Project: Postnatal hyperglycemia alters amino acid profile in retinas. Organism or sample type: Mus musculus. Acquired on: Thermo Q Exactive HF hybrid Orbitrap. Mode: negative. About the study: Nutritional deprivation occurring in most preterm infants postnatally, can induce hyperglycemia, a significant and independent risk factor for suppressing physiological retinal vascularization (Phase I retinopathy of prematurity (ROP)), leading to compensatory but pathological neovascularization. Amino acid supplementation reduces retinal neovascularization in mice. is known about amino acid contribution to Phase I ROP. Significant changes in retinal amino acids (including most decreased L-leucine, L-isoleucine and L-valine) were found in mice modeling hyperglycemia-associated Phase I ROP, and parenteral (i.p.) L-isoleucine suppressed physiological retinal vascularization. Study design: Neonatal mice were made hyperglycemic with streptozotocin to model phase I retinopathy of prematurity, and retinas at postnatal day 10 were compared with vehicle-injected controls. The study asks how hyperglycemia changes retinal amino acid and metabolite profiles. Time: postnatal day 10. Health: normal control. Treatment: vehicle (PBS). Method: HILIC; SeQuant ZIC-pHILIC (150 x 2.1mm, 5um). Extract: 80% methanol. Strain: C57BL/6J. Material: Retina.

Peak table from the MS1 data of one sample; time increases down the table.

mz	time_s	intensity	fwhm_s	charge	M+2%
146.9648	483	3.9e4	9	-	-
203.0288	483	3.7e4	19	-	-
209.9681	483	3.7e4	13	-	-
146.0126	483	2.8e4	14	-	-
149.0421	483	2.7e4	16	-	-
231.0227	483	2.3e4	12	-	-
232.0252	483	2.1e4	17	-	-
84.0442	483	1.7e4	16	-	-
396.0973	483	1.6e4	14	-	-
372.1171	483	1.5e4	13	-	-
288.0599	483	1.5e4	13	-	-
429.1539	485	1.3e5	16	-	-
145.0508	485	7.5e4	18	-	-
93.0446	485	3.9e4	13	-	-
393.0719	485	3.7e4	16	-	-
148.0746	485	3.7e4	13	-	-
100.0392	485	3.0e4	22	-	-
159.0665	485	2.5e4	20	-	-
352.1332	485	2.2e4	13	-	-
125.9896	485	2.0e4	14	-	-
201.1235	485	1.8e4	15	-	-
236.0591	485	1.7e4	22	-	-
338.0725	486	7.7e4	14	1	-
153.0530	486	4.4e4	17	-	-
148.0759	486	3.4e4	15	-	-
142.0650	486	1.9e4	17	-	-
407.1720	488	7.5e4	11	1	-
116.0493	488	7.1e4	17	-	-
156.0522	488	4.5e4	16	-	-
315.0388	488	3.3e4	11	-	-
204.0788	488	3.2e4	17	-	-
215.0222	488	2.6e4	14	-	-
320.0617	488	2.3e4	14	-	-
368.0289	488	1.6e4	14	-	-
298.9561	489	9.7e4	14	-	-
265.0566	489	7.7e4	23	-	-
293.1139	489	7.6e4	17	1	-
259.1294	489	7.5e4	15	1	-
174.0159	489	3.8e4	15	-	-
351.0629	489	3.6e4	11	-	-
